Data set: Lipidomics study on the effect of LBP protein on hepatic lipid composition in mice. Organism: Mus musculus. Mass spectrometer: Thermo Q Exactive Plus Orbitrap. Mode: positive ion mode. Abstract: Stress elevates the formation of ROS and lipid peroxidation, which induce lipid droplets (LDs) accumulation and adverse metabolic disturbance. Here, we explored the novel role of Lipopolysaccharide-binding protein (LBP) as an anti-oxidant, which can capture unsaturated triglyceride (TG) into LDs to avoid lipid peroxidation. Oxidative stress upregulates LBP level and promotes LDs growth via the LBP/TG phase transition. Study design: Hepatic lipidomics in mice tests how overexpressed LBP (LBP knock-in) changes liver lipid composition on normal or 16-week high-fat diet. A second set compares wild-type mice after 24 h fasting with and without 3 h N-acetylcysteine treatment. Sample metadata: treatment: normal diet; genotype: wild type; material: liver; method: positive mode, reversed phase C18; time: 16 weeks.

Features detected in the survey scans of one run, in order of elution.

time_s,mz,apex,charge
972,900.8004,1.8e5,-
972,732.8359,1.2e5,-
972,780.7110,1.0e5,-
972,342.3010,9.5e4,-
972,211.1702,7.9e4,-
972,432.3341,6.7e4,-
972,233.1546,6.6e4,-
973,908.7747,2.1e5,-
973,502.4126,1.6e5,-
973,239.1289,9.7e4,-
973,263.1653,9.0e4,-
973,315.2543,8.0e4,-
973,371.3172,7.4e4,-
973,300.2182,7.1e4,-
973,225.2103,7.1e4,-
973,219.1753,5.9e4,-
975,561.5600,1.0e6,-
975,967.7192,6.7e5,1
975,974.8193,6.0e5,1
975,874.7883,4.8e5,1
975,902.8172,2.7e5,-
975,973.8073,2.3e5,-
975,772.6181,1.9e5,-
975,705.5858,1.1e5,-
975,540.4493,1.1e5,-
975,455.3897,1.0e5,-
975,469.3547,8.0e4,-
975,518.3718,7.7e4,-
975,488.3611,7.4e4,-
975,744.8356,7.3e4,-
975,388.3069,7.2e4,-
975,584.5278,6.1e4,-
975,342.2649,6.1e4,-
976,832.7428,2.8e5,-
976,978.7651,9.3e4,-
976,806.7270,8.3e4,-
976,811.6821,7.2e4,-
977,837.6979,1.7e5,-
977,441.2999,7.7e4,-
979,863.7140,4.4e5,1
980,858.7603,6.4e5,1
980,884.7756,4.3e5,1
980,771.6148,2.8e5,-
980,889.7295,2.7e5,1
980,956.7657,1.5e5,-
981,971.7354,6.8e4,-
983,943.7187,7.6e5,1
983,951.8203,6.2e5,-
983,953.8285,9.8e4,-
984,1377.3881,1.0e6,1
984,1392.4026,7.4e5,1
984,980.8687,3.4e5,-
984,934.7904,1.3e5,-
984,297.2074,1.1e5,-
984,420.8867,8.6e4,-
984,214.2539,8.5e4,-
984,600.4715,7.3e4,-
984,339.2541,6.7e4,-
984,251.2381,6.7e4,-
984,446.3495,6.3e4,-
984,264.2414,6.2e4,-
984,233.2273,6.1e4,-
986,768.7108,8.2e5,1
986,799.6821,6.7e5,1
986,773.6661,5.8e5,-
986,905.8379,1.1e5,-
986,397.2967,7.9e4,-
986,640.5548,7.1e4,-
986,327.2905,6.6e4,-
987,841.6718,3.3e5,-
987,910.6709,1.4e5,1
987,373.3118,8.7e4,-
987,370.3330,7.9e4,-
987,367.2486,7.8e4,-
987,243.1965,6.0e4,-
987,237.1130,5.8e4,-
988,930.8511,6.9e5,1
988,916.8376,6.3e5,1
988,243.0205,1.5e5,-
988,241.2172,1.4e5,-
988,327.2181,1.0e5,-
988,500.3970,7.7e4,-
988,311.1862,7.1e4,-
988,251.1286,7.0e4,-
988,273.1705,6.8e4,-
990,935.6872,4.3e5,1
990,972.8050,3.6e5,1
990,313.2386,3.3e5,-
990,1706.4520,3.2e5,-
990,575.5058,2.4e5,-
990,301.5415,1.9e5,-
990,275.1190,1.6e5,-
990,576.5088,1.6e5,-
990,369.2649,1.6e5,-
990,201.1129,1.2e5,-
990,233.1909,1.1e5,-
990,299.1863,1.1e5,-
990,415.2133,1.1e5,-
990,283.2835,1.0e5,-
990,278.2208,1.0e5,-
990,237.1495,9.9e4,-
990,230.1761,9.7e4,-
990,202.1082,9.1e4,-
990,254.2489,8.4e4,-
990,211.0973,8.3e4,-
990,223.2064,7.5e4,-
991,1732.4682,8.5e5,-
991,982.8833,7.0e5,1
991,968.8680,6.7e5,-
991,218.1898,6.3e5,-
991,1758.4835,5.1e5,-
991,218.4406,3.9e5,-
991,218.1966,3.7e5,-
991,962.7075,3.3e5,-
991,219.4286,3.0e5,-
991,218.4473,2.4e5,-
991,269.2270,2.2e5,-
991,237.1858,2.1e5,-
991,599.5064,1.7e5,-
991,1027.6238,1.6e5,-
991,586.5433,1.6e5,-
991,474.3812,1.5e5,-
991,275.2017,1.4e5,-
991,239.1651,1.3e5,-
991,432.3339,1.2e5,-
991,209.1183,1.2e5,-
991,300.2627,1.1e5,-
991,310.0098,1.0e5,-
991,345.9404,1.0e5,-
991,295.1915,1.0e5,-
991,681.4888,9.7e4,-
991,298.2753,9.1e4,-
991,476.3607,9.0e4,-
991,363.9453,9.0e4,-
991,505.3945,8.9e4,-
991,296.2595,8.8e4,-
991,489.4002,8.2e4,-
991,439.3824,7.9e4,-
991,269.1391,7.8e4,-
991,219.1388,7.2e4,-
991,425.3274,7.2e4,-
991,342.3004,7.0e4,-
993,750.5620,3.2e5,-
993,910.7887,2.8e5,1
993,468.3919,1.6e5,-
993,512.4180,1.5e5,-
993,273.1342,1.2e5,-
993,221.1546,1.1e5,-
993,312.2264,1.1e5,-
993,290.2700,1.1e5,-
993,357.3015,1.1e5,-
993,297.1707,1.1e5,-
993,355.3415,9.5e4,-
993,226.1813,9.0e4,-
993,609.4556,8.6e4,-
993,988.7212,8.6e4,-
993,244.1918,8.5e4,-
993,260.1866,8.1e4,-
993,280.1636,8.0e4,-
993,218.9206,6.6e4,-
994,943.7188,1.0e6,1
994,901.7300,8.5e5,-
994,976.8329,3.8e5,1
994,974.8200,3.3e5,1
994,969.7353,3.0e5,1
994,295.9578,2.7e5,-
994,540.4494,1.3e5,-
994,915.7452,1.3e5,-
994,330.3016,1.1e5,-
994,222.1498,9.3e4,-
994,404.3025,8.9e4,-
994,255.1237,8.0e4,-
995,1451.4067,7.1e5,1
995,1468.4199,6.4e5,-
995,979.7759,2.0e5,-
995,277.9113,1.5e5,-
995,460.3655,1.2e5,-
995,255.1966,1.1e5,-
995,239.2017,9.9e4,-
997,808.7426,2.3e5,1
997,782.7263,2.1e5,-
997,813.6975,1.7e5,-
997,247.1700,7.7e4,-
998,834.7582,5.0e5,1
998,839.7132,3.9e5,1
998,1352.3797,6.6e4,-
1000,891.7452,8.1e5,1
1000,955.7761,8.0e5,1
1001,952.8313,8.7e5,-
1001,1008.9015,1.7e5,1
1001,981.7925,1.3e5,-
1001,356.2896,1.1e5,-
1001,972.7504,1.0e5,-
1001,300.2179,7.0e4,-
1002,946.7384,3.8e5,-
1002,982.8839,3.6e5,-
1002,331.1617,2.0e5,-
1002,912.8056,1.9e5,1
1002,995.8891,1.2e5,-
1002,316.2857,1.1e5,-
